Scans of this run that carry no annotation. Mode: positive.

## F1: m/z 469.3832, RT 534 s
# m/z;相対強度
469.3861;10000
214.1859;1267
89.0722;1005
199.0141;958
98.0712;912
139.1136;881
343.2701;881
242.2075;865
203.8329;834
467.5382;834
303.7981;819
284.8115;804
429.3086;804
205.0865;773
396.9336;742
133.0864;726
411.8240;711
101.0725;696

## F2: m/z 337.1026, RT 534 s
# m/z;相対強度
337.1008;10000
333.6844;3875
148.0864;3821
303.6872;3613
201.0018;2983
184.8900;2878
161.1300;2827
191.9711;2776
217.8717;2722
321.3164;2512
236.8816;2461
320.3336;1885
298.3138;1832
304.3041;1099
317.0970;1099
323.8729;995

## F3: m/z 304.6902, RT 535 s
# m/z;相対強度
293.1826;10000
118.9648;9258
139.9864;6445
248.0025;5952
263.9996;5786
160.1247;5703
91.0572;5537
171.9858;5537
294.1687;5537
95.0842;5371
173.0908;5205
235.0280;5205
204.1140;5039
288.2086;5039
123.1184;4875
253.1570;4875
288.0177;4875
141.9817;4792

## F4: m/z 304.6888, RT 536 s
# m/z;相対強度
293.1806;10000
207.2130;6641
171.9780;6558
293.6965;6001
157.9861;5439
141.9818;5361
98.9631;5200
234.0538;5122
257.0720;4880
187.1458;4800
294.1910;4719
173.9785;4641
84.0146;4561
85.1005;4480
139.9870;4480
169.0476;4480
273.1573;4480
132.0975;4399

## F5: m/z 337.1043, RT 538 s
# m/z;相対強度
337.1006;10000
168.0411;4724
335.1770;4646
269.2289;4487
121.1040;4331
190.8984;4331
295.2043;4172
114.0898;3938
311.1847;3938
319.3275;3542
317.1819;3228
213.2167;2834
218.8647;2834
312.9160;2678
320.2803;2520
296.2230;2362
334.7020;1339
191.1429;709

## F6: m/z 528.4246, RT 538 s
# m/z;相対強度
142.9372;10000
511.2815;6885
526.5040;6064
214.0884;5820
133.0910;5576
369.3483;5493
118.0994;5410
512.3008;5410
275.1257;5327
297.1509;5083
105.9813;5000
483.3794;5000
260.2437;4753
511.3968;4673
525.3551;4673
181.1223;4590
393.3495;4343
485.2781;4343

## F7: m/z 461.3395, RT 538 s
# m/z;相対強度
461.3429;10000
309.7381;4822
125.1005;3511
251.1304;3511
109.1066;3452
135.1215;3452
123.1162;3333
406.3638;3274
95.0861;3154
350.8064;3096
385.3513;3096
115.9618;3035
207.1672;3035
137.1347;2976
125.1317;2917
176.1512;2856
375.1679;2856
459.3355;2856

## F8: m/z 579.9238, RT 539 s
# m/z;相対強度
214.1563;10000
173.1529;8428
579.9322;7378
115.1141;7192
577.4023;6855
164.9217;5396
185.1388;4194
243.1738;3857
231.1958;3782
387.2739;3521
251.1337;3035
290.2270;3035
578.4133;2996
301.2137;2847
330.2352;2771
142.9384;2698
577.9716;2585
505.9807;2510

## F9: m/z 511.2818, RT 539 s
# m/z;相対強度
142.9392;10000
511.2787;2078
161.1301;1617
213.7977;1018
398.3688;934
492.4604;906
413.3829;823
471.3745;823
203.1779;781
383.3327;767
101.0566;753
374.8831;753
364.3691;739
133.0796;711
173.1170;711
509.4053;711
144.9391;698
125.9603;670

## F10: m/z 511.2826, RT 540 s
# m/z;相対強度
142.9388;10000
511.2806;1326
319.9710;554
135.1146;523
185.9539;523
141.0879;515
165.1597;499
143.1069;484
160.9498;484
133.0842;476
95.0823;460
296.8872;460
144.9351;445
465.3857;429
442.4235;414
184.8927;398
399.1747;398
491.3978;382

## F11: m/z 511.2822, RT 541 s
# m/z;相対強度
142.9392;10000
511.2807;2744
160.9491;1249
144.9338;953
143.9356;615
381.3385;422
465.3724;422
509.3579;404
406.3318;398
159.0173;392
255.1156;380
259.1288;350
235.2141;344
177.0918;338
275.8021;332
487.8102;332
470.4038;314
460.4454;308

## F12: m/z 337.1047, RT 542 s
# m/z;相対強度
337.1047;10000
117.1357;1940
298.3001;1907
139.9849;1705
321.2951;1572
335.1859;1538
320.1914;1371
316.1172;1204
191.1787;1137
255.9164;1037
320.3444;836

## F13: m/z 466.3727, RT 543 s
# m/z;相対強度
466.3722;10000
149.0580;1464
464.3652;1235
109.0983;1129
441.3158;1129
151.1136;1094
191.1181;1094
283.2606;1058
463.4404;1058
194.1227;934
305.2689;900
457.2005;882
111.0840;864
463.3462;829
283.2334;811
287.7512;811
449.3605;811
284.2597;741

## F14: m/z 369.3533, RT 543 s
# m/z;相対強度
369.3558;10000
161.1325;4695
119.0823;4329
91.0531;3538
199.9659;3416
244.2133;3416
247.2329;3293
187.1485;3171
145.1066;3110
177.1660;2988
367.3995;2988
268.2642;2866
146.9973;2805
257.2346;2744
257.1070;2683
337.0956;2683
201.1709;2622
163.1449;2561

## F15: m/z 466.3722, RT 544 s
# m/z;相対強度
466.3726;10000
295.2999;1222
118.0843;1118
144.0763;1049
89.0572;998
193.1186;998
362.8110;981
365.3221;963
456.9031;912
459.2133;894
150.0597;877
291.6967;877
351.1937;877
464.1597;877
447.2492;860
283.1833;843
256.3012;826
394.6713;826

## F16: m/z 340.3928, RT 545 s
# m/z;相対強度
340.3941;10000
198.1037;2118
269.9894;1614
261.8978;1321
284.8215;1257
198.8655;1111
208.0838;1027
223.0964;985
213.1383;922
329.8462;922
80.9473;859
150.9939;818
316.8952;608
338.2244;419

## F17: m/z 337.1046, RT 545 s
# m/z;相対強度
337.1021;10000
111.1133;3877
320.2981;3540
335.1822;3091
125.0983;2866
303.3028;2585
152.9102;2135
213.1847;1517
308.9059;1349
304.3631;843

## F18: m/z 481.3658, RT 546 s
# m/z;相対強度
481.3661;10000
365.2786;6738
423.3272;3767
366.2808;2520
407.2893;2440
441.2883;1857
105.0705;1777
139.1136;1777
327.0792;1644
160.1297;1512
459.7673;1512
297.2674;1379
421.3917;1326
249.2187;1300
264.2743;1220
443.2976;1220
369.3761;1167
479.3568;1167

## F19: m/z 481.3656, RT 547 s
# m/z;相対強度
481.3668;10000
365.2815;7041
423.3221;4255
441.2948;2222
217.1302;1213
466.7592;1094
257.2520;1077
366.2896;1060
435.3894;1042
134.1044;974
178.0190;957
167.0686;940
337.4026;940
97.0659;889
209.1205;872
250.2587;837
154.0531;820
179.1613;820

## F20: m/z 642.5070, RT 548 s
# m/z;相対強度
642.5099;10000
258.1731;4771
164.9222;1689
168.0412;1531
109.1025;1511
429.3666;1490
175.1349;1471
225.1143;1372
411.3657;1351
451.3792;1332
257.0754;1312
237.1664;1252
244.1638;1252
186.1514;1213
639.9498;1213
95.0842;1193
240.1606;1193
283.0297;1193

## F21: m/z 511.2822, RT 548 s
# m/z;相対強度
142.9392;10000
238.2495;2524
494.4585;2195
511.2793;1771
495.4561;1223
250.2484;1176
247.2048;1129
95.0842;1082
191.1731;1050
182.1216;1003
126.9977;988
142.9649;988
291.2249;972
509.3219;972
223.2004;956
125.0605;941
494.5447;925
191.8747;909

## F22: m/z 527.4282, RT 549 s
# m/z;相対強度
527.4289;10000
142.9356;647
115.0772;526
137.1301;510
259.1608;445
121.1018;437
509.5059;437
107.0852;429
135.1145;421
509.4341;413
190.9258;396
89.0591;388
131.0872;388
369.3494;388
460.8080;388
498.4294;380
248.8015;372
383.3286;364

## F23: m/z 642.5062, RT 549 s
# m/z;相対強度
640.4614;10000
258.1732;7300
640.6335;6196
137.1440;5215
574.7642;4968
81.0332;4355
227.2009;4111
90.0939;4050
291.2079;3987
504.0551;3987
606.3610;3987
581.2402;3865
213.9284;3743
256.1485;3621
639.5560;3621
97.0658;3557
411.3597;3496
252.1332;3435

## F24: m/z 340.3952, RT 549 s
# m/z;相対強度
340.3954;10000
338.2866;2017
135.0013;1417
222.1236;1417
256.1708;1389
289.0780;1281
303.3028;1281
184.8873;1254
270.2802;1226
192.9004;981

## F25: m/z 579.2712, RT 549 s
# m/z;相対強度
164.9190;10000
577.4122;3254
233.1727;2432
173.1614;2227
300.2775;2192
305.7555;2192
95.0861;2123
271.2026;2089
142.9339;1986
240.9098;1986
565.4147;1884
93.0673;1849
318.1740;1849
248.2342;1815
407.3662;1815
369.3608;1747
441.3076;1747
577.3454;1747

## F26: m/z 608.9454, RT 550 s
# m/z;相対強度
173.1535;10000
608.9402;8848
115.1126;7900
117.0913;7407
592.5571;5557
327.7569;4814
214.1540;4485
597.9540;4197
411.3599;3662
243.1778;3374
607.4434;3333
301.7189;3252
339.2413;3169
347.1814;3044
330.2396;3003
85.0784;2964
165.0803;2922
135.1028;2839

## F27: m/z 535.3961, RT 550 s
# m/z;相対強度
535.3922;10000
235.1284;2253
469.3863;2253
533.3312;2253
374.1632;2213
532.3859;2174
346.0304;2134
165.0190;2095
165.0930;2095
184.0986;2095
183.1009;1937
527.7997;1818
404.9980;1779
272.2642;1740
355.3183;1740
87.0796;1660
395.2360;1660
533.3701;1660

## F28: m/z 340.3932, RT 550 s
# m/z;相対強度
340.3945;10000
125.1338;2246
190.9010;2000
338.3375;2000
171.1346;1938
220.0248;1815
323.3255;1600
265.2542;1447
151.1086;1354
126.0963;1323
326.1520;1261
105.0378;1077
303.3060;954
267.1776;923
323.3505;769
305.8803;646
306.6979;585
170.9370;523

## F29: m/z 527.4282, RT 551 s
# m/z;相対強度
527.4298;10000
281.2129;849
217.1211;786
184.9791;743
142.9427;732
487.3735;732
109.1024;594
133.0886;594
169.1924;584
271.2713;584
505.3366;552
511.4402;552
512.2798;552
511.4055;531
524.4485;531
190.8983;488
413.3422;488
190.0204;457

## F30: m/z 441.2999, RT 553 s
# m/z;相対強度
441.2961;10000
389.7135;9658
226.2130;7778
352.6701;6323
137.1300;6069
109.1024;5640
425.3839;5044
439.4510;5044
117.0883;4956
381.6916;4529
390.7042;4529
198.1756;4358
190.9230;4272
439.3801;4187
257.0560;4102
191.1483;4016
397.3890;3845
353.1847;3760

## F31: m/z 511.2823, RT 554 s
# m/z;相対強度
142.9395;10000
509.4071;3977
509.3670;3745
211.1321;3552
511.2793;3398
142.9642;2588
226.9554;2471
110.1057;2317
144.9343;2317
193.1250;2240
160.9283;2201
161.1301;2201
113.0644;2162
509.7440;2124
318.7915;2085
493.4094;2046
160.9481;2008
85.0639;1930

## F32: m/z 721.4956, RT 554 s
# m/z;相対強度
721.4955;10000
685.4340;7920
719.5389;6201
718.5027;5112
255.2352;3801
283.2590;3530
719.4878;3440
164.9176;3257
383.3249;3123
117.0906;3032
546.3617;2986
313.2995;2896
395.3788;2896
111.1176;2852
310.8623;2852
433.3508;2852
295.1463;2805
297.2847;2805

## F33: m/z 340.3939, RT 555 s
# m/z;相対強度
340.3935;10000
175.1501;2021
203.1411;2021
177.2029;1913
329.3086;1913
190.8957;1877
293.2097;1625
257.0562;1553
113.0623;1407
138.1306;1300
233.0939;1155
233.2244;1083
337.7787;867
274.9214;722

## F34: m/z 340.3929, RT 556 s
# m/z;相対強度
340.3942;10000
133.9617;2627
149.0922;2423
322.1083;2048
276.9160;1980
335.1280;1980
235.1502;1877
102.0925;1843
281.3400;1707
225.0011;1296
298.3038;1262
317.8766;1092
160.0620;614

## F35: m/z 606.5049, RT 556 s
# m/z;相対強度
606.5095;10000
411.3651;2434
604.5333;1881
603.4585;1792
272.2030;1726
410.7843;1726
286.8215;1637
299.1834;1637
243.1817;1527
213.9344;1482
97.0679;1460
603.3304;1438
158.9899;1350
175.1501;1327
604.4051;1327
555.5684;1305
168.0387;1261
463.2826;1239

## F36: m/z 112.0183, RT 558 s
# m/z;相対強度
97.0091;10000
109.0194;5786
107.0133;3945
98.0083;3892
100.0128;3892
104.9565;2864
88.0004;2378
108.8638;1730

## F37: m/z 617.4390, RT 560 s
# m/z;相対強度
617.4385;10000
333.1683;7031
141.0964;5210
169.2001;4788
550.4020;4182
297.2365;3940
109.0982;3879
274.2623;3879
451.7884;3818
173.0776;3757
615.4647;3757
374.2634;3696
578.4348;3696
317.1818;3577
528.5126;3516
579.4631;3516
579.2622;3455
129.0557;3394

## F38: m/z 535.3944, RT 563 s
# m/z;相対強度
535.3969;10000
299.2622;1417
532.4322;1417
167.1095;1396
330.8398;1396
280.2603;1376
247.2392;1334
179.1106;1315
303.0639;1315
452.4099;1273
533.4648;1150
464.9653;1129
375.8150;1088
187.1512;1068
284.1777;1068
520.4002;1027
223.0311;1006
353.0477;1006

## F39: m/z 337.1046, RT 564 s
# m/z;相対強度
337.1060;10000
170.9656;3770
184.8898;3298
212.2568;3298
250.7177;3088
135.0682;2408
223.2032;2303
335.1917;1885
251.8017;1832
319.2812;1780
232.8630;1466

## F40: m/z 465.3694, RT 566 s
# m/z;相対強度
465.3679;10000
450.3652;2700
298.0148;2625
421.3750;2625
424.2896;2357
112.1150;2206
189.1279;2167
226.9552;2167
192.1637;2091
199.1963;2015
352.7880;1825
447.3959;1711
226.2149;1674
351.2083;1674
378.3276;1674
352.8134;1635
256.9411;1483
463.3031;1483

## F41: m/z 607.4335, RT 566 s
# m/z;相対強度
607.4343;10000
605.4390;1737
605.0638;829
83.0624;740
382.7408;718
140.0670;706
306.3046;706
548.4839;706
206.8981;684
228.1821;673
357.7732;673
479.3749;639
231.1309;616
352.8307;616
197.0836;605
391.2425;605
604.9514;605
199.1149;594

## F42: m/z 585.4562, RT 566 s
# m/z;相対強度
411.3648;10000
412.3653;6421
413.3744;3201
582.4593;2544
107.0490;1571
238.2329;1471
337.1104;1312
403.7832;1312
154.0998;1232
318.2060;1232
408.7437;1213
582.4103;1213
409.3388;1133
135.1145;1093
174.9896;1053
163.1221;1034
429.8402;1034
159.1151;1014

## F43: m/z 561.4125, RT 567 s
# m/z;相対強度
561.4138;10000
559.4118;1052
559.3777;807
135.1215;782
191.1182;770
226.9617;746
279.1599;746
281.2707;721
324.2955;721
364.1756;721
195.1628;709
244.8724;697
543.4936;697
385.1680;685
559.4199;685
228.2089;673
262.2518;660
260.2405;648

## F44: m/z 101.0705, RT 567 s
# m/z;相対強度
101.0708;10000
98.0122;3943

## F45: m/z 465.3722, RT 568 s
# m/z;相対強度
465.3716;10000
239.1507;2583
252.8757;2445
277.1276;2006
82.9883;1758
266.0937;1676
155.1109;1566
226.9536;1566
427.7285;1566
97.1011;1538
385.2305;1428
271.2715;1401
175.1106;1346
267.1478;1346
295.0951;1208
463.2652;1208
158.9622;1126
375.8806;1126

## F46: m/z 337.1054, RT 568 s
# m/z;相対強度
337.1037;10000
158.0936;2351
140.0672;2280
219.1790;1965
308.9095;1895
335.1969;1790
97.0659;1754
279.1267;1719
263.1090;1685
232.0327;1473
332.1574;1263
207.8775;1228
219.9661;1193
291.2487;1193
294.9141;421

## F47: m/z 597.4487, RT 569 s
# m/z;相対強度
411.3614;10000
412.3706;2273
327.2228;2106
597.4550;2057
124.0841;1770
187.1538;1747
597.4410;1747
536.4346;1603
123.0566;1578
123.0389;1555
499.5925;1555
119.0875;1483
233.1694;1483
157.1052;1364
357.3222;1339
331.2990;1292
369.7847;1292
393.3452;1292

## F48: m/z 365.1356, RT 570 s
# m/z;相対強度
365.1371;10000
90.9772;2581
319.9101;2581
170.9968;2534
351.3015;2396
253.1473;2258
184.8953;2166
305.7135;1936
226.9446;1705
327.9928;1290
272.0609;1152
186.0947;1060

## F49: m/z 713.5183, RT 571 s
# m/z;相対強度
103.0790;10000
463.4191;8001
549.4604;8001
711.5784;7900
575.4857;7597
267.2395;7198
166.1242;6901
205.1112;6901
139.1183;6698
204.9157;6597
577.4313;6502
401.2273;6300
632.4281;6098
548.6500;5800
375.1909;5699
351.2235;5500
273.1376;5399
157.1152;5300

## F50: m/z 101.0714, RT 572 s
# m/z;相対強度
101.0696;10000
100.0897;2610
101.1206;1902

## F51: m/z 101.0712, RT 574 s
# m/z;相対強度
101.0712;10000

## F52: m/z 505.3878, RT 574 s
# m/z;相対強度
505.3829;10000
256.7822;2754
171.1427;2429
189.1611;2349
414.7765;2186
301.8127;2064
429.2101;1943
426.8041;1821
252.1145;1781
161.1351;1741
207.0987;1741
252.8789;1741
380.8032;1700
489.8046;1700
503.4174;1700
179.1081;1660
364.8096;1660
217.8748;1620

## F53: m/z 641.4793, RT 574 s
# m/z;相対強度
639.5159;10000
174.9476;8516
311.1849;7725
108.0854;7622
641.4750;7524
453.2775;6831
485.3091;6733
519.4396;6235
95.0862;6138
365.2995;6138
187.9981;6040
621.6117;5942
411.3565;5840
191.1788;5742
227.2490;5742
258.1762;5742
639.9381;5742
247.1675;5645

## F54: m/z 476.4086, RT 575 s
# m/z;相対強度
476.4049;10000
226.2160;3152
237.2243;2091
332.2658;2000
151.0109;1940
169.0527;1940
277.1803;1879
303.0222;1848
306.8965;1758
293.9280;1606
474.3481;1606
372.0092;1545
80.9454;1515
365.1395;1484
251.0452;1455
389.3065;1455
297.2844;1425
262.8895;1394

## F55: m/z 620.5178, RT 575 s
# m/z;相対強度
620.5180;10000
617.4341;6074
618.4572;3237
197.0789;2690
282.1904;2583
243.1736;2437
576.8818;2328
556.3362;2218
211.0898;2181
226.1382;2181
336.2018;2181
412.3712;2109
470.7656;2109
147.1154;2073
255.2170;2073
311.2195;2036
290.2383;2000
247.2078;1927

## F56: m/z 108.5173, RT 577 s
# m/z;相対強度
99.5117;10000
108.5197;7285
93.0577;5928
101.9578;4814

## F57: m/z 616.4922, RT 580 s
# m/z;相対強度
411.3630;10000
412.3624;6519
614.4699;2939
175.1053;2568
167.1070;2365
327.3309;2230
342.1881;2230
596.4534;2196
410.3005;1993
311.9426;1959
411.3199;1959
363.2163;1858
469.3307;1824
213.1528;1791
480.8521;1791
449.3778;1757
216.9321;1689
497.8481;1689

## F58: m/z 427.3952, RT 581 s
# m/z;相対強度
107.0853;10000
427.3938;9399
189.1604;8291
90.9754;8120
94.0750;6494
370.3169;6411
109.1029;6152
315.0439;5981
195.1846;5811
96.0891;5469
413.4841;5469
120.0889;5127
202.9061;5127
425.3434;5044
147.1156;4785
176.1539;4785
276.9061;4785
136.1171;4700

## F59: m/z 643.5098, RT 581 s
# m/z;相対強度
643.5112;10000
641.5002;4500
640.5210;4333
574.4843;2476
215.1574;1691
333.1697;1691
151.0184;1619
409.7776;1619
436.8134;1571
254.9602;1548
350.2819;1548
299.1936;1523
191.1046;1428
98.9849;1333
148.9757;1333
227.1232;1333
503.8993;1333
274.8720;1310

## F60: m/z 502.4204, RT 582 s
# m/z;相対強度
502.4218;10000
184.8940;2253
190.8987;1403
355.1581;1403
164.1548;1379
500.3556;1333
389.1701;1288
495.9965;1288
158.9724;1218
499.5048;1218
244.8385;1196
181.1252;1172
481.4894;1172
320.8716;1149
499.3893;1149
190.0180;1127
324.9583;1104
227.2110;1080

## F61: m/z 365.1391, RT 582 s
# m/z;相対強度
365.1370;10000
307.1967;6226
249.1281;5562
304.3774;5166
216.9195;4304
298.8570;4238
184.8940;4106
151.0943;3975
226.9526;3774
236.0230;3577
93.0694;3511
158.9647;3311
214.8806;3311
256.0344;3179
321.8802;3179
319.0368;2915
320.8716;2915
324.8114;2915

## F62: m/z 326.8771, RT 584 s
# m/z;相対強度
90.9757;10000
279.9039;5298
158.9656;4966
243.9008;4900
325.2093;3975
304.9188;3774
262.9030;3708
210.8866;3511
159.9691;3445
238.8811;3445
204.8450;3376
261.9015;3376
216.9254;3245
233.9082;3245
245.8849;3047
302.9606;2981
280.9069;2649
280.2276;2583

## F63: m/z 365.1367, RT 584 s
# m/z;相対強度
320.8601;10000
365.1338;8726
154.1001;6597
91.9775;5532
106.0490;5532
226.9586;5317
238.9672;4893
185.8891;4788
252.8831;4680
363.2094;4680
237.0626;4043
314.8748;3936
295.0920;3831
184.8903;3723
161.0823;3403
345.7836;2874
321.8624;2659
254.8810;2234

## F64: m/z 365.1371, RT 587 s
# m/z;相対強度
365.1347;10000
226.9536;5098
252.8719;3987
363.2542;3792
81.0672;3660
99.1154;3333
298.8564;2876
297.8744;2615
184.8926;2354
363.2882;2157
159.1025;2026
90.9791;1830
360.1690;1503
159.0398;915
158.9646;850

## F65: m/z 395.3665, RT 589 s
# m/z;相対強度
395.3671;10000
226.9531;5024
332.7737;4609
102.0683;3547
147.1252;3088
167.1816;3042
159.1126;2903
324.3168;2534
88.0377;2350
203.1128;2258
161.1301;2166
175.1474;2120
158.9648;2074
133.1002;1981
313.2925;1936
104.0075;1705
199.1488;1567
367.2055;1521

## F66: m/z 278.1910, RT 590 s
# m/z;相対強度
278.1936;10000
191.0897;7808
193.1132;6929
82.9430;5352
105.0718;5000
234.1299;4036
238.8808;3860
218.1125;2896
233.9079;1842

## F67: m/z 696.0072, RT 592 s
# m/z;相対強度
696.0096;10000
173.1546;6948
231.1904;5869
693.5212;5210
693.5967;5151
488.7735;4910
692.6154;4612
694.0251;4612
117.0959;4492
290.7841;4492
255.2351;4192
359.7618;4131
173.1824;4072
214.1641;4072
270.2149;4072
243.1737;3953
688.0030;3953
185.1307;3833

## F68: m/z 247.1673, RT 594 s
# m/z;相対強度
124.0882;10000
247.1707;6895
206.1441;5381
165.1111;4167
190.9918;3560
125.0850;3484
189.1172;3484
205.1321;3257
176.9965;3105
204.1538;3105
80.9437;1818

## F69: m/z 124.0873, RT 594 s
# m/z;相対強度
124.0874;10000
100.9365;446

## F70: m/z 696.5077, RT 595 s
# m/z;相対強度
696.5070;10000
173.1562;7656
395.3631;6719
243.1745;5781
330.2503;5703
174.1619;5547
474.7332;5469
301.2184;5234
327.7515;5234
529.4404;5156
244.1633;5078
631.5428;5078
247.2389;5000
694.5384;5000
694.0409;4922
324.8571;4844
694.6130;4844
217.0829;4531

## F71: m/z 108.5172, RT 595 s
# m/z;相対強度
108.0792;10000

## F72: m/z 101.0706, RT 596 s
# m/z;相対強度
101.0714;10000
89.0027;1980

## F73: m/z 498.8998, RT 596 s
# m/z;相対強度
226.9536;10000
158.9636;4480
362.9268;3704
90.9749;2083
102.0681;1598
294.9370;1526
242.0804;1477
227.9594;1307
496.8501;1235
456.8304;1211
308.8882;1187
203.8867;1138
161.1551;1089
184.8898;1041
445.9212;1041
497.3820;872
387.8094;847
430.9088;823

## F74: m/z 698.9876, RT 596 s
# m/z;相対強度
698.9892;10000
226.9532;7756
430.9189;3048
158.9612;2659
696.0133;2465
214.1609;1939
90.9790;1828
213.0046;1828
233.1785;1800
634.8849;1772
174.9446;1745
185.1331;1689
272.1887;1689
430.4211;1689
301.2149;1661
696.5047;1661
559.3785;1635
566.8793;1635

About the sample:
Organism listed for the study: Homo sapiens
Instrument: maXis
Preparation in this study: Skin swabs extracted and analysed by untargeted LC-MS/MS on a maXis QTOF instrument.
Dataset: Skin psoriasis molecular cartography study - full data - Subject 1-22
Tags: Skin, Psoriasis
